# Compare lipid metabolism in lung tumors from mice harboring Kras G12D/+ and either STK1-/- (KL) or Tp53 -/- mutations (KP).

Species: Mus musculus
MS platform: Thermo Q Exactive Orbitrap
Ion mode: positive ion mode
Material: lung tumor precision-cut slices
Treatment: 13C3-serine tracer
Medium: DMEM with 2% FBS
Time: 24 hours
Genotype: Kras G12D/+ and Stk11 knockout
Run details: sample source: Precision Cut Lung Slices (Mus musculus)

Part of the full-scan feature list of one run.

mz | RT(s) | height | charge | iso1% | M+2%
1476.078 | 756 | 5.8e5 | - | - | -
1492.204 | 757 | 2.3e6 | - | - | -
1499.165 | 757 | 1.4e6 | - | - | -
1564.167 | 757 | 1.2e6 | 1 | 101 | -
563.540 | 757 | 8.7e5 | - | - | -
827.663 | 757 | 8.3e5 | - | - | -
666.567 | 757 | 7.4e5 | - | - | -
848.616 | 758 | 4.8e6 | 1 | 55 | -
689.514 | 758 | 2.6e6 | 1 | 68 | -
846.636 | 758 | 1.7e6 | 1 | 77 | -
1478.095 | 758 | 1.2e6 | 1 | 92 | -
1625.227 | 758 | 1.2e6 | - | - | -
837.675 | 758 | 9.4e5 | - | - | -
1606.215 | 758 | 9.1e5 | 1 | 80 | -
1340.887 | 758 | 8.2e5 | - | - | -
912.648 | 758 | 7.3e5 | - | - | -
1326.906 | 758 | 6.7e5 | - | - | -
1342.928 | 758 | 5.5e6 | 1 | 74 | 48
733.593 | 758 | 2.6e6 | - | - | -
1528.112 | 758 | 1.9e6 | 1 | 89 | -
1493.208 | 758 | 1.9e6 | 1 | 46 | -
607.391 | 758 | 1.5e6 | - | - | -
723.510 | 758 | 1.1e6 | - | - | -
1542.219 | 758 | 1.1e6 | 1 | 117 | -
608.395 | 758 | 9.6e5 | - | - | -
975.821 | 758 | 8.6e5 | - | - | -
1472.100 | 758 | 8.4e5 | - | - | -
781.619 | 758 | 7.6e5 | 1 | 53 | -
1536.135 | 758 | 7.5e5 | 1 | 80 | -
1567.183 | 758 | 7.0e5 | - | - | -
1630.215 | 758 | 5.9e5 | - | - | -
685.435 | 759 | 2.1e6 | 1 | 57 | -
1588.167 | 759 | 1.5e6 | 1 | 97 | 52
1542.964 | 759 | 7.4e5 | 1 | 102 | -
577.519 | 759 | 7.1e5 | - | - | -
1552.112 | 759 | 1.4e6 | 1 | 105 | -
1546.120 | 759 | 1.0e6 | 1 | 86 | 63
644.525 | 759 | 1.0e6 | - | - | -
722.502 | 759 | 9.6e5 | - | - | -
750.619 | 759 | 8.9e5 | - | - | -
